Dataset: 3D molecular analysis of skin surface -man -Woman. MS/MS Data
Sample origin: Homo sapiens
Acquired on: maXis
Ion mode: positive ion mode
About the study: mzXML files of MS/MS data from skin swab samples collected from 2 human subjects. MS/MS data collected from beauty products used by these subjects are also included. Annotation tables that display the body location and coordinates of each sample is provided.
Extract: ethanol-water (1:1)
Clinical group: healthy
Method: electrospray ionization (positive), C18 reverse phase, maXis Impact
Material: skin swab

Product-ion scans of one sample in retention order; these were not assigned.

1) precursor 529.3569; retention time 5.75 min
mz:93.069, intensity:45
mz:131.082, intensity:37
mz:369.191, intensity:39
mz:429.169, intensity:38
mz:436.813, intensity:43
mz:438.258, intensity:55
mz:441.221, intensity:39
mz:480.701, intensity:48
mz:527.308, intensity:38
mz:529.356, intensity:100

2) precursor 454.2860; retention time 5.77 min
mz:131.048, intensity:17
mz:137.127, intensity:17
mz:157.972, intensity:18
mz:255.233, intensity:100
mz:256.235, intensity:19
mz:291.982, intensity:27
mz:349.169, intensity:18
mz:424.170, intensity:19
mz:437.297, intensity:20
mz:454.285, intensity:58

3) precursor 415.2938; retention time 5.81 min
mz:107.085, intensity:23
mz:255.140, intensity:20
mz:355.264, intensity:100
mz:356.259, intensity:35
mz:357.136, intensity:33
mz:373.125, intensity:24
mz:405.682, intensity:22
mz:412.323, intensity:26
mz:412.711, intensity:22
mz:415.294, intensity:35

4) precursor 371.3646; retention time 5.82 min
mz:110.098, intensity:23
mz:136.027, intensity:26
mz:137.132, intensity:28
mz:280.215, intensity:24
mz:282.277, intensity:100
mz:283.279, intensity:59
mz:327.670, intensity:26
mz:360.214, intensity:23
mz:369.258, intensity:93
mz:371.362, intensity:62

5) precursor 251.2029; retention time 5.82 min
mz:111.111, intensity:48
mz:115.076, intensity:44
mz:170.017, intensity:45
mz:192.182, intensity:42
mz:193.046, intensity:40
mz:217.196, intensity:42
mz:234.034, intensity:42
mz:235.180, intensity:38
mz:235.203, intensity:100
mz:249.218, intensity:47

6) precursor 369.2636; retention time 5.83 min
mz:213.166, intensity:25
mz:230.793, intensity:24
mz:268.275, intensity:37
mz:282.278, intensity:100
mz:310.201, intensity:26
mz:315.659, intensity:31
mz:351.030, intensity:22
mz:358.663, intensity:24
mz:367.146, intensity:36
mz:367.323, intensity:26

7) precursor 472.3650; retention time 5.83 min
mz:135.079, intensity:21
mz:211.125, intensity:17
mz:233.151, intensity:23
mz:236.150, intensity:27
mz:350.971, intensity:19
mz:366.302, intensity:19
mz:377.199, intensity:22
mz:420.322, intensity:19
mz:424.170, intensity:21
mz:472.366, intensity:100

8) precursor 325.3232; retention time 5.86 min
mz:149.136, intensity:9
mz:210.198, intensity:12
mz:220.040, intensity:10
mz:281.303, intensity:15
mz:296.289, intensity:11
mz:309.737, intensity:10
mz:310.301, intensity:10
mz:323.177, intensity:12
mz:323.216, intensity:10
mz:325.320, intensity:100

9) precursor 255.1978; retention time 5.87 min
mz:107.087, intensity:73
mz:139.118, intensity:64
mz:160.962, intensity:78
mz:172.076, intensity:70
mz:180.063, intensity:100
mz:181.153, intensity:77
mz:190.113, intensity:92
mz:195.173, intensity:66
mz:209.111, intensity:64
mz:253.132, intensity:77

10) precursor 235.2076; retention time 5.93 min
mz:77.107, intensity:49
mz:92.056, intensity:48
mz:144.002, intensity:45
mz:175.157, intensity:54
mz:201.112, intensity:54
mz:215.184, intensity:57
mz:219.216, intensity:93
mz:220.211, intensity:54
mz:233.145, intensity:47
mz:235.204, intensity:100

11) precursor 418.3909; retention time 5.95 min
mz:180.021, intensity:10
mz:266.336, intensity:10
mz:275.194, intensity:10
mz:295.160, intensity:11
mz:312.327, intensity:13
mz:361.236, intensity:12
mz:408.843, intensity:11
mz:416.278, intensity:18
mz:416.370, intensity:12
mz:418.388, intensity:100

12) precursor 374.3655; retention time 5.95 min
mz:205.122, intensity:10
mz:222.195, intensity:10
mz:253.215, intensity:21
mz:301.295, intensity:11
mz:335.165, intensity:26
mz:335.848, intensity:10
mz:336.316, intensity:18
mz:337.220, intensity:9
mz:353.167, intensity:12
mz:374.364, intensity:100

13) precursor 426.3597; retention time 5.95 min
mz:115.041, intensity:16
mz:201.163, intensity:16
mz:223.969, intensity:15
mz:231.156, intensity:17
mz:293.225, intensity:18
mz:307.269, intensity:18
mz:309.214, intensity:14
mz:362.177, intensity:15
mz:407.150, intensity:14
mz:426.356, intensity:100

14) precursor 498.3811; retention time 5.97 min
mz:145.096, intensity:5
mz:157.048, intensity:5
mz:236.145, intensity:11
mz:349.154, intensity:5
mz:360.211, intensity:5
mz:436.477, intensity:5
mz:441.173, intensity:6
mz:480.362, intensity:6
mz:496.337, intensity:8
mz:498.379, intensity:100

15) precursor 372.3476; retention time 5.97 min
mz:97.100, intensity:36
mz:102.093, intensity:41
mz:108.078, intensity:36
mz:173.090, intensity:41
mz:253.214, intensity:95
mz:304.290, intensity:52
mz:335.210, intensity:37
mz:336.325, intensity:100
mz:354.323, intensity:63
mz:370.326, intensity:81

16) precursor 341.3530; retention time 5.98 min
mz:119.013, intensity:25
mz:139.144, intensity:28
mz:155.098, intensity:40
mz:239.749, intensity:28
mz:277.215, intensity:28
mz:279.200, intensity:29
mz:280.195, intensity:28
mz:289.248, intensity:32
mz:339.337, intensity:27
mz:341.351, intensity:100

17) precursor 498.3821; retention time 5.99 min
mz:191.113, intensity:5
mz:236.148, intensity:12
mz:437.309, intensity:5
mz:441.177, intensity:6
mz:480.368, intensity:10
mz:481.369, intensity:7
mz:482.370, intensity:6
mz:492.422, intensity:5
mz:496.332, intensity:16
mz:498.379, intensity:100

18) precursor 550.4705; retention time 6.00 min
mz:165.091, intensity:27
mz:191.146, intensity:24
mz:196.142, intensity:24
mz:199.121, intensity:24
mz:286.304, intensity:25
mz:349.117, intensity:24
mz:433.202, intensity:25
mz:547.360, intensity:57
mz:548.364, intensity:25
mz:550.470, intensity:100

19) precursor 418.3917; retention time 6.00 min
mz:180.165, intensity:11
mz:329.727, intensity:11
mz:330.725, intensity:12
mz:333.132, intensity:12
mz:357.141, intensity:19
mz:362.173, intensity:18
mz:380.954, intensity:15
mz:383.159, intensity:11
mz:386.196, intensity:12
mz:418.388, intensity:100

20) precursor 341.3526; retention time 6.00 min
mz:181.128, intensity:30
mz:262.252, intensity:30
mz:264.148, intensity:28
mz:279.186, intensity:27
mz:296.294, intensity:52
mz:297.296, intensity:29
mz:321.196, intensity:31
mz:332.178, intensity:27
mz:339.242, intensity:44
mz:341.349, intensity:100

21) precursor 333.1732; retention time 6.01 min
mz:149.093, intensity:32
mz:153.085, intensity:30
mz:191.105, intensity:29
mz:212.945, intensity:32
mz:253.214, intensity:100
mz:254.205, intensity:30
mz:289.180, intensity:34
mz:316.144, intensity:39
mz:331.106, intensity:38
mz:331.336, intensity:36

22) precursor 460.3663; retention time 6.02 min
mz:144.091, intensity:10
mz:235.134, intensity:11
mz:296.296, intensity:10
mz:303.680, intensity:10
mz:309.191, intensity:11
mz:312.324, intensity:19
mz:364.313, intensity:10
mz:416.240, intensity:11
mz:433.953, intensity:10
mz:460.364, intensity:100

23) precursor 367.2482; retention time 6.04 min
mz:97.037, intensity:26
mz:112.990, intensity:28
mz:185.127, intensity:28
mz:245.113, intensity:26
mz:307.049, intensity:35
mz:326.004, intensity:27
mz:347.253, intensity:29
mz:365.136, intensity:91
mz:365.229, intensity:69
mz:367.243, intensity:100

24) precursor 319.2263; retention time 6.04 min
mz:124.110, intensity:30
mz:125.096, intensity:39
mz:133.095, intensity:32
mz:161.966, intensity:38
mz:225.025, intensity:32
mz:227.155, intensity:31
mz:257.948, intensity:43
mz:261.023, intensity:41
mz:317.224, intensity:38
mz:319.222, intensity:100

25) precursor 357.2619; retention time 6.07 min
mz:158.944, intensity:16
mz:265.139, intensity:16
mz:268.973, intensity:16
mz:295.228, intensity:22
mz:297.296, intensity:26
mz:299.165, intensity:16
mz:315.198, intensity:26
mz:355.272, intensity:20
mz:355.369, intensity:25
mz:357.264, intensity:100

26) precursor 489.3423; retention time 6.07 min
mz:160.940, intensity:26
mz:191.047, intensity:27
mz:209.135, intensity:30
mz:239.129, intensity:26
mz:242.819, intensity:27
mz:401.058, intensity:27
mz:437.355, intensity:26
mz:486.379, intensity:100
mz:487.378, intensity:37
mz:489.338, intensity:46

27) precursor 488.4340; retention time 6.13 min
mz:125.096, intensity:19
mz:209.109, intensity:17
mz:269.087, intensity:17
mz:309.170, intensity:20
mz:329.199, intensity:20
mz:393.213, intensity:20
mz:428.197, intensity:19
mz:443.192, intensity:19
mz:486.376, intensity:64
mz:488.432, intensity:100

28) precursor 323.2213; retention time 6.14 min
mz:230.098, intensity:18
mz:262.255, intensity:15
mz:265.096, intensity:17
mz:281.291, intensity:13
mz:307.223, intensity:16
mz:309.162, intensity:19
mz:320.383, intensity:21
mz:321.206, intensity:14
mz:321.238, intensity:18
mz:323.220, intensity:100

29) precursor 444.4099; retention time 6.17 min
mz:194.134, intensity:31
mz:228.946, intensity:29
mz:251.135, intensity:26
mz:338.339, intensity:100
mz:339.341, intensity:39
mz:340.187, intensity:32
mz:354.141, intensity:29
mz:371.170, intensity:27
mz:409.257, intensity:27
mz:442.294, intensity:27

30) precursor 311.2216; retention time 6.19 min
mz:128.061, intensity:23
mz:131.010, intensity:25
mz:139.113, intensity:26
mz:169.017, intensity:24
mz:253.189, intensity:25
mz:270.725, intensity:22
mz:273.223, intensity:24
mz:309.128, intensity:23
mz:309.208, intensity:24
mz:311.218, intensity:100

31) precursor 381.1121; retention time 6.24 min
mz:181.160, intensity:55
mz:196.906, intensity:54
mz:204.997, intensity:61
mz:224.142, intensity:60
mz:237.082, intensity:57
mz:256.082, intensity:48
mz:293.259, intensity:70
mz:322.242, intensity:55
mz:349.199, intensity:60
mz:379.244, intensity:100

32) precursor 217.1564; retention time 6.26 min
mz:119.009, intensity:59
mz:139.052, intensity:100
mz:175.107, intensity:68
mz:179.852, intensity:30
mz:181.053, intensity:75
mz:187.115, intensity:24
mz:189.110, intensity:46
mz:196.117, intensity:61
mz:215.141, intensity:61

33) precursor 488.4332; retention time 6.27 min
mz:109.102, intensity:28
mz:124.061, intensity:29
mz:191.149, intensity:29
mz:288.761, intensity:32
mz:319.184, intensity:30
mz:355.182, intensity:27
mz:365.146, intensity:30
mz:401.245, intensity:29
mz:424.177, intensity:41
mz:488.434, intensity:100

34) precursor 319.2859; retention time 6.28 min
mz:107.072, intensity:34
mz:133.084, intensity:30
mz:137.134, intensity:30
mz:151.095, intensity:100
mz:223.127, intensity:29
mz:239.124, intensity:33
mz:245.069, intensity:33
mz:259.043, intensity:57
mz:277.075, intensity:28
mz:317.203, intensity:59

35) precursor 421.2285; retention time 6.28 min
mz:231.208, intensity:4
mz:279.166, intensity:3
mz:286.287, intensity:4
mz:307.203, intensity:5
mz:341.266, intensity:100
mz:342.267, intensity:13
mz:343.262, intensity:4
mz:365.143, intensity:6
mz:419.269, intensity:5
mz:421.226, intensity:43

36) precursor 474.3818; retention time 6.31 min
mz:222.800, intensity:4
mz:236.145, intensity:10
mz:237.149, intensity:6
mz:283.174, intensity:4
mz:324.661, intensity:4
mz:341.653, intensity:4
mz:369.256, intensity:4
mz:409.243, intensity:4
mz:456.365, intensity:5
mz:474.378, intensity:100

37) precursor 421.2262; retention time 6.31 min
mz:286.051, intensity:14
mz:321.210, intensity:14
mz:341.264, intensity:100
mz:342.264, intensity:15
mz:343.296, intensity:14
mz:353.219, intensity:16
mz:363.236, intensity:15
mz:365.133, intensity:16
mz:419.384, intensity:13
mz:421.227, intensity:24

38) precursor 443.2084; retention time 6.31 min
mz:147.080, intensity:12
mz:155.071, intensity:13
mz:195.120, intensity:16
mz:227.182, intensity:13
mz:268.128, intensity:13
mz:288.071, intensity:16
mz:319.294, intensity:13
mz:363.312, intensity:18
mz:382.277, intensity:22
mz:443.203, intensity:100

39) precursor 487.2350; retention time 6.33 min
mz:142.944, intensity:6
mz:199.091, intensity:5
mz:233.848, intensity:6
mz:292.942, intensity:6
mz:365.141, intensity:13
mz:383.158, intensity:7
mz:407.195, intensity:6
mz:424.196, intensity:10
mz:442.181, intensity:5
mz:487.229, intensity:100

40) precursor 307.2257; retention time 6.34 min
mz:78.993, intensity:57
mz:167.107, intensity:76
mz:200.063, intensity:71
mz:204.886, intensity:64
mz:233.112, intensity:63
mz:233.227, intensity:59
mz:245.206, intensity:67
mz:305.156, intensity:63
mz:305.211, intensity:100
mz:305.233, intensity:58

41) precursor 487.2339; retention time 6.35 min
mz:166.090, intensity:10
mz:228.155, intensity:8
mz:240.985, intensity:8
mz:319.220, intensity:11
mz:365.138, intensity:16
mz:365.176, intensity:10
mz:406.175, intensity:13
mz:424.179, intensity:11
mz:442.196, intensity:11
mz:487.231, intensity:100

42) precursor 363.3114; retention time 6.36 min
mz:91.946, intensity:80
mz:113.009, intensity:85
mz:133.084, intensity:96
mz:138.031, intensity:87
mz:195.129, intensity:78
mz:245.144, intensity:72
mz:251.088, intensity:80
mz:301.212, intensity:74
mz:311.080, intensity:85
mz:361.125, intensity:100

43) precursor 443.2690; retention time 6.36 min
mz:133.067, intensity:16
mz:196.125, intensity:13
mz:283.238, intensity:13
mz:285.190, intensity:12
mz:363.308, intensity:100
mz:363.975, intensity:12
mz:364.308, intensity:31
mz:382.727, intensity:15
mz:407.737, intensity:15
mz:440.390, intensity:15

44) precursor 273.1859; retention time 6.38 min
mz:119.108, intensity:17
mz:129.076, intensity:16
mz:171.088, intensity:16
mz:182.096, intensity:16
mz:212.154, intensity:17
mz:213.152, intensity:17
mz:225.124, intensity:29
mz:240.159, intensity:19
mz:259.055, intensity:15
mz:273.184, intensity:100

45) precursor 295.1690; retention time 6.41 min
mz:95.083, intensity:19
mz:160.132, intensity:100
mz:161.135, intensity:48
mz:163.116, intensity:19
mz:165.121, intensity:25
mz:261.220, intensity:25
mz:279.232, intensity:54
mz:293.207, intensity:61
mz:293.242, intensity:51
mz:293.289, intensity:29

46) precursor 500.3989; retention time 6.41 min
mz:144.036, intensity:30
mz:191.143, intensity:30
mz:236.146, intensity:53
mz:334.700, intensity:31
mz:363.310, intensity:38
mz:437.188, intensity:36
mz:458.196, intensity:40
mz:475.232, intensity:36
mz:497.361, intensity:42
mz:500.396, intensity:100

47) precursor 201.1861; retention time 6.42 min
mz:103.069, intensity:11
mz:104.075, intensity:12
mz:109.099, intensity:11
mz:118.945, intensity:10
mz:145.127, intensity:14
mz:161.097, intensity:11
mz:170.079, intensity:10
mz:173.155, intensity:10
mz:181.160, intensity:12
mz:201.183, intensity:100

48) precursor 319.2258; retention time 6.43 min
mz:125.910, intensity:13
mz:129.128, intensity:15
mz:168.061, intensity:15
mz:207.177, intensity:13
mz:276.148, intensity:17
mz:291.751, intensity:16
mz:292.714, intensity:14
mz:295.157, intensity:16
mz:301.219, intensity:16
mz:319.222, intensity:100

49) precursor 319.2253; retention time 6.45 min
mz:123.112, intensity:19
mz:159.122, intensity:22
mz:163.042, intensity:18
mz:227.051, intensity:22
mz:239.139, intensity:22
mz:242.159, intensity:27
mz:282.147, intensity:20
mz:301.122, intensity:19
mz:317.172, intensity:26
mz:319.225, intensity:100

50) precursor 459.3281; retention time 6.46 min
mz:147.049, intensity:29
mz:235.097, intensity:33
mz:301.138, intensity:34
mz:308.160, intensity:28
mz:363.311, intensity:28
mz:456.255, intensity:48
mz:457.277, intensity:38
mz:457.325, intensity:46
mz:457.803, intensity:28
mz:459.326, intensity:100

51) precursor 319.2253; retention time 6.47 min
mz:160.133, intensity:20
mz:194.090, intensity:16
mz:207.136, intensity:17
mz:210.978, intensity:17
mz:229.930, intensity:17
mz:301.213, intensity:17
mz:303.233, intensity:17
mz:304.235, intensity:20
mz:317.216, intensity:25
mz:319.224, intensity:100

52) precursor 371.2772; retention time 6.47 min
mz:95.087, intensity:16
mz:280.168, intensity:13
mz:283.257, intensity:35
mz:284.264, intensity:32
mz:310.249, intensity:14
mz:327.199, intensity:16
mz:328.240, intensity:14
mz:343.850, intensity:15
mz:349.210, intensity:15
mz:371.276, intensity:100

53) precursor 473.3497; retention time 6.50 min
mz:297.177, intensity:15
mz:315.190, intensity:16
mz:326.216, intensity:22
mz:337.238, intensity:19
mz:355.272, intensity:23
mz:429.338, intensity:18
mz:431.270, intensity:16
mz:455.315, intensity:16
mz:471.321, intensity:33
mz:473.344, intensity:100

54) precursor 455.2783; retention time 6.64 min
mz:90.869, intensity:15
mz:151.114, intensity:14
mz:171.082, intensity:17
mz:315.186, intensity:24
mz:407.187, intensity:17
mz:443.285, intensity:17
mz:447.220, intensity:16
mz:453.285, intensity:18
mz:453.724, intensity:16
mz:455.275, intensity:100

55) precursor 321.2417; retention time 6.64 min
mz:173.132, intensity:11
mz:190.126, intensity:11
mz:191.063, intensity:12
mz:245.153, intensity:14
mz:261.176, intensity:14
mz:285.251, intensity:13
mz:286.196, intensity:11
mz:293.150, intensity:11
mz:319.224, intensity:60
mz:321.238, intensity:100

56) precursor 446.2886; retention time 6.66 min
mz:171.121, intensity:7
mz:217.098, intensity:6
mz:310.285, intensity:6
mz:314.222, intensity:7
mz:398.967, intensity:7
mz:413.277, intensity:8
mz:443.333, intensity:15
mz:443.391, intensity:7
mz:444.336, intensity:15
mz:446.283, intensity:100

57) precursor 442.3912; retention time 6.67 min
mz:209.190, intensity:28
mz:226.116, intensity:12
mz:227.199, intensity:14
mz:309.278, intensity:32
mz:315.179, intensity:14
mz:327.191, intensity:14
mz:351.224, intensity:13
mz:383.272, intensity:17
mz:427.362, intensity:12
mz:442.388, intensity:100

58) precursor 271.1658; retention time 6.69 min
mz:93.067, intensity:16
mz:122.098, intensity:15
mz:123.114, intensity:15
mz:125.096, intensity:22
mz:143.969, intensity:17
mz:210.189, intensity:18
mz:211.186, intensity:15
mz:229.169, intensity:19
mz:264.148, intensity:16
mz:271.166, intensity:100

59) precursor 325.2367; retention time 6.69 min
mz:98.988, intensity:93
mz:126.970, intensity:82
mz:130.064, intensity:89
mz:137.129, intensity:93
mz:155.083, intensity:84
mz:181.077, intensity:93
mz:255.146, intensity:100
mz:264.235, intensity:91
mz:282.126, intensity:82
mz:307.293, intensity:87

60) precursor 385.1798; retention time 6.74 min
mz:107.052, intensity:8
mz:184.978, intensity:9
mz:283.281, intensity:10
mz:298.288, intensity:10
mz:308.107, intensity:9
mz:341.214, intensity:12
mz:367.186, intensity:9
mz:383.327, intensity:10
mz:383.397, intensity:12
mz:385.178, intensity:100

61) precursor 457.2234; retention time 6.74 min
mz:115.034, intensity:51
mz:116.038, intensity:32
mz:135.114, intensity:30
mz:197.051, intensity:32
mz:297.280, intensity:38
mz:379.158, intensity:38
mz:420.273, intensity:34
mz:455.300, intensity:62
mz:455.333, intensity:43
mz:457.220, intensity:100

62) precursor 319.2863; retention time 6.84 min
mz:95.083, intensity:20
mz:107.075, intensity:23
mz:127.148, intensity:23
mz:133.089, intensity:40
mz:151.095, intensity:100
mz:169.211, intensity:21
mz:257.243, intensity:23
mz:265.168, intensity:25
mz:311.205, intensity:22
mz:317.211, intensity:93

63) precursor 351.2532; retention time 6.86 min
mz:131.918, intensity:3
mz:163.070, intensity:3
mz:182.007, intensity:4
mz:236.849, intensity:4
mz:309.203, intensity:10
mz:310.201, intensity:5
mz:320.822, intensity:4
mz:333.298, intensity:4
mz:348.741, intensity:4
mz:351.249, intensity:100

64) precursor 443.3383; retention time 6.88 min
mz:93.949, intensity:4
mz:110.096, intensity:5
mz:131.085, intensity:5
mz:218.979, intensity:5
mz:260.110, intensity:4
mz:311.304, intensity:4
mz:385.230, intensity:5
mz:400.372, intensity:4
mz:441.259, intensity:4
mz:443.333, intensity:100

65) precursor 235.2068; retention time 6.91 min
mz:99.960, intensity:79
mz:135.114, intensity:62
mz:137.129, intensity:62
mz:140.112, intensity:70
mz:145.019, intensity:83
mz:149.117, intensity:67
mz:176.151, intensity:62
mz:187.035, intensity:67
mz:199.161, intensity:68
mz:219.211, intensity:100

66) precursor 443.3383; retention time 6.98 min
mz:217.104, intensity:4
mz:254.136, intensity:4
mz:321.167, intensity:4
mz:321.207, intensity:4
mz:323.111, intensity:4
mz:328.192, intensity:4
mz:358.230, intensity:4
mz:426.748, intensity:4
mz:441.275, intensity:8
mz:443.332, intensity:100

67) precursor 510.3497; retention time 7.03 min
mz:107.089, intensity:14
mz:183.211, intensity:20
mz:189.132, intensity:14
mz:244.084, intensity:16
mz:311.291, intensity:73
mz:312.300, intensity:16
mz:397.273, intensity:31
mz:455.313, intensity:20
mz:488.034, intensity:14
mz:510.343, intensity:100

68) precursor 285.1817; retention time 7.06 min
mz:106.988, intensity:29
mz:123.114, intensity:34
mz:127.105, intensity:29
mz:151.143, intensity:32
mz:205.199, intensity:41
mz:206.201, intensity:30
mz:209.091, intensity:38
mz:213.143, intensity:32
mz:224.204, intensity:34
mz:285.179, intensity:100

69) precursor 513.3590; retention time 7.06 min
mz:144.038, intensity:8
mz:285.187, intensity:7
mz:397.270, intensity:8
mz:398.268, intensity:7
mz:399.291, intensity:7
mz:422.197, intensity:7
mz:427.217, intensity:11
mz:455.313, intensity:8
mz:511.338, intensity:21
mz:513.353, intensity:100

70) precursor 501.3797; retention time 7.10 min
mz:273.193, intensity:23
mz:283.083, intensity:22
mz:343.196, intensity:22
mz:352.808, intensity:25
mz:368.190, intensity:23
mz:422.201, intensity:29
mz:457.279, intensity:25
mz:498.366, intensity:62
mz:498.953, intensity:29
mz:499.375, intensity:100

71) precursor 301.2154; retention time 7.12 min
mz:83.039, intensity:21
mz:136.115, intensity:33
mz:137.097, intensity:29
mz:149.127, intensity:23
mz:165.163, intensity:23
mz:229.974, intensity:22
mz:242.224, intensity:25
mz:281.118, intensity:24
mz:285.180, intensity:24
mz:301.214, intensity:100

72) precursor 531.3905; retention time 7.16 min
mz:305.218, intensity:3
mz:313.218, intensity:7
mz:314.223, intensity:4
mz:371.254, intensity:4
mz:387.246, intensity:4
mz:471.229, intensity:4
mz:471.316, intensity:4
mz:529.292, intensity:4
mz:529.350, intensity:17
mz:531.384, intensity:100

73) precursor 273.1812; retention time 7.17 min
mz:132.119, intensity:52
mz:211.204, intensity:50
mz:211.224, intensity:55
mz:213.178, intensity:53
mz:230.216, intensity:89
mz:231.224, intensity:93
mz:266.960, intensity:45
mz:271.017, intensity:43
mz:271.200, intensity:58
mz:273.178, intensity:100

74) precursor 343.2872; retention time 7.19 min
mz:95.089, intensity:48
mz:109.102, intensity:39
mz:135.114, intensity:69
mz:175.858, intensity:43
mz:215.120, intensity:41
mz:233.226, intensity:40
mz:251.234, intensity:89
mz:269.237, intensity:47
mz:325.273, intensity:100
mz:341.260, intensity:88

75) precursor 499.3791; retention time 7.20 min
mz:134.119, intensity:14
mz:146.090, intensity:12
mz:290.145, intensity:12
mz:336.198, intensity:12
mz:365.267, intensity:12
mz:418.240, intensity:12
mz:439.207, intensity:11
mz:496.333, intensity:16
mz:497.359, intensity:45
mz:499.374, intensity:100

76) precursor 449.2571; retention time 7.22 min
mz:114.086, intensity:5
mz:323.193, intensity:5
mz:351.751, intensity:6
mz:369.103, intensity:6
mz:369.295, intensity:100
mz:370.298, intensity:19
mz:371.301, intensity:5
mz:440.757, intensity:5
mz:447.275, intensity:7
mz:449.253, intensity:25

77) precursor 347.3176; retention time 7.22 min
mz:151.094, intensity:49
mz:160.087, intensity:46
mz:197.225, intensity:45
mz:284.206, intensity:67
mz:285.180, intensity:63
mz:289.214, intensity:51
mz:329.246, intensity:51
mz:332.261, intensity:50
mz:345.086, intensity:50
mz:345.238, intensity:100

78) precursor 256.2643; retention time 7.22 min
mz:95.886, intensity:9
mz:105.100, intensity:7
mz:112.030, intensity:9
mz:121.106, intensity:8
mz:146.817, intensity:6
mz:181.152, intensity:9
mz:185.151, intensity:7
mz:189.129, intensity:10
mz:235.292, intensity:8
mz:256.263, intensity:100

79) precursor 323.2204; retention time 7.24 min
mz:160.135, intensity:19
mz:176.061, intensity:15
mz:285.284, intensity:15
mz:287.129, intensity:17
mz:307.258, intensity:15
mz:317.199, intensity:17
mz:321.132, intensity:15
mz:321.236, intensity:18
mz:321.306, intensity:17
mz:323.217, intensity:100

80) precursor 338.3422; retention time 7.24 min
mz:172.007, intensity:65
mz:198.179, intensity:60
mz:245.069, intensity:69
mz:248.932, intensity:63
mz:277.217, intensity:57
mz:319.198, intensity:65
mz:321.314, intensity:88
mz:325.031, intensity:65
mz:330.196, intensity:80
mz:336.272, intensity:100

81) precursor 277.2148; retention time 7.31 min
mz:131.984, intensity:18
mz:243.213, intensity:18
mz:246.248, intensity:19
mz:257.246, intensity:20
mz:265.839, intensity:2
mz:275.106, intensity:30
mz:275.161, intensity:14
mz:277.213, intensity:100

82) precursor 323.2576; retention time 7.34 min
mz:109.102, intensity:19
mz:167.022, intensity:18
mz:177.941, intensity:21
mz:183.137, intensity:18
mz:184.997, intensity:25
mz:195.017, intensity:19
mz:199.090, intensity:19
mz:283.227, intensity:20
mz:321.239, intensity:100
mz:323.257, intensity:75

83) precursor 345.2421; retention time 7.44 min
mz:201.081, intensity:5
mz:237.220, intensity:5
mz:253.047, intensity:5
mz:260.082, intensity:5
mz:281.250, intensity:5
mz:290.308, intensity:6
mz:309.307, intensity:5
mz:325.082, intensity:5
mz:326.163, intensity:6
mz:345.238, intensity:100

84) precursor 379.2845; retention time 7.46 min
mz:211.149, intensity:11
mz:251.138, intensity:9
mz:289.322, intensity:9
mz:293.178, intensity:9
mz:304.048, intensity:9
mz:321.229, intensity:9
mz:324.196, intensity:11
mz:340.180, intensity:14
mz:377.308, intensity:12
mz:379.283, intensity:100

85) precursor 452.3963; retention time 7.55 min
mz:137.008, intensity:21
mz:149.003, intensity:21
mz:175.131, intensity:25
mz:223.130, intensity:20
mz:386.772, intensity:23
mz:391.344, intensity:64
mz:435.367, intensity:100
mz:436.375, intensity:52
mz:437.386, intensity:23
mz:450.306, intensity:20

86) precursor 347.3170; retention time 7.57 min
mz:133.084, intensity:70
mz:151.096, intensity:100
mz:179.980, intensity:44
mz:213.227, intensity:23
mz:216.755, intensity:27
mz:287.102, intensity:26
mz:311.167, intensity:25
mz:327.353, intensity:24
mz:345.242, intensity:65
mz:347.312, intensity:24

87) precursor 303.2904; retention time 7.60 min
mz:107.068, intensity:71
mz:141.160, intensity:69
mz:161.086, intensity:60
mz:243.206, intensity:100
mz:254.984, intensity:87
mz:259.081, intensity:87
mz:271.249, intensity:69
mz:301.066, intensity:69
mz:301.134, intensity:71
mz:301.208, intensity:76

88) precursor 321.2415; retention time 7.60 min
mz:121.095, intensity:98
mz:176.981, intensity:86
mz:189.129, intensity:49
mz:259.209, intensity:76
mz:265.251, intensity:71
mz:266.260, intensity:47
mz:279.159, intensity:98
mz:281.238, intensity:100
mz:294.801, intensity:80
mz:319.140, intensity:94

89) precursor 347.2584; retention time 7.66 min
mz:239.145, intensity:2
mz:247.123, intensity:2
mz:283.137, intensity:2
mz:283.814, intensity:2
mz:328.402, intensity:2
mz:341.065, intensity:2
mz:343.170, intensity:2
mz:345.078, intensity:2
mz:345.239, intensity:4
mz:347.255, intensity:100

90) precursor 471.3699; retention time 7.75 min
mz:125.101, intensity:50
mz:142.167, intensity:50
mz:205.165, intensity:100
mz:272.197, intensity:48
mz:320.654, intensity:48
mz:377.207, intensity:48
mz:405.798, intensity:60
mz:451.920, intensity:49
mz:469.382, intensity:78
mz:469.795, intensity:54

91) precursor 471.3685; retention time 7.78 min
mz:147.095, intensity:9
mz:289.153, intensity:11
mz:321.767, intensity:10
mz:333.190, intensity:10
mz:335.184, intensity:13
mz:340.169, intensity:10
mz:415.323, intensity:10
mz:454.428, intensity:9
mz:469.331, intensity:10
mz:471.366, intensity:100

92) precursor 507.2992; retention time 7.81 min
mz:185.192, intensity:9
mz:329.006, intensity:12
mz:359.255, intensity:11
mz:427.337, intensity:100
mz:428.339, intensity:14
mz:429.349, intensity:16
mz:503.328, intensity:9
mz:504.344, intensity:18
mz:505.236, intensity:16
mz:505.342, intensity:41

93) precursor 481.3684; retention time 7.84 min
mz:194.997, intensity:5
mz:252.922, intensity:4
mz:313.218, intensity:4
mz:328.185, intensity:4
mz:329.213, intensity:4
mz:349.373, intensity:4
mz:405.357, intensity:6
mz:411.220, intensity:10
mz:479.346, intensity:13
mz:481.364, intensity:100

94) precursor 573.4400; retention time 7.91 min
mz:175.093, intensity:27
mz:215.126, intensity:26
mz:493.404, intensity:46
mz:518.346, intensity:28
mz:540.349, intensity:45
mz:540.856, intensity:43
mz:541.371, intensity:28
mz:569.940, intensity:26
mz:570.405, intensity:100
mz:571.409, intensity:30

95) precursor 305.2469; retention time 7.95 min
mz:95.058, intensity:100
mz:201.160, intensity:100
mz:221.187, intensity:100
mz:244.845, intensity:64
mz:257.195, intensity:95
mz:283.161, intensity:89
mz:284.019, intensity:89
mz:303.105, intensity:98
mz:303.236, intensity:80
mz:305.245, intensity:80

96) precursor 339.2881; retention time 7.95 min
mz:140.983, intensity:9
mz:179.141, intensity:8
mz:198.190, intensity:10
mz:265.252, intensity:9
mz:276.119, intensity:8
mz:299.119, intensity:6
mz:301.009, intensity:11
mz:337.104, intensity:9
mz:337.206, intensity:8
mz:339.287, intensity:100

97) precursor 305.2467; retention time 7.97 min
mz:130.027, intensity:11
mz:231.075, intensity:72
mz:265.252, intensity:60
mz:288.970, intensity:100
mz:291.190, intensity:66
mz:303.085, intensity:23
mz:303.110, intensity:91
mz:303.226, intensity:100
mz:303.302, intensity:23
mz:305.246, intensity:100

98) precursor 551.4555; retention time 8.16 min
mz:133.084, intensity:76
mz:177.111, intensity:100
mz:224.100, intensity:39
mz:313.305, intensity:54
mz:327.196, intensity:42
mz:357.333, intensity:74
mz:463.396, intensity:49
mz:517.355, intensity:63
mz:517.844, intensity:54
mz:517.880, intensity:57

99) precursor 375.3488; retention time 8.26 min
mz:107.076, intensity:33
mz:151.093, intensity:100
mz:242.973, intensity:29
mz:271.744, intensity:33
mz:272.203, intensity:40
mz:304.974, intensity:30
mz:309.194, intensity:30
mz:337.344, intensity:39
mz:372.332, intensity:43
mz:373.267, intensity:80

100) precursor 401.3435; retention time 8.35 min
mz:91.051, intensity:11
mz:95.086, intensity:16
mz:96.094, intensity:13
mz:113.929, intensity:11
mz:121.104, intensity:12
mz:312.299, intensity:15
mz:359.157, intensity:13
mz:384.339, intensity:12
mz:399.298, intensity:23
mz:401.341, intensity:100
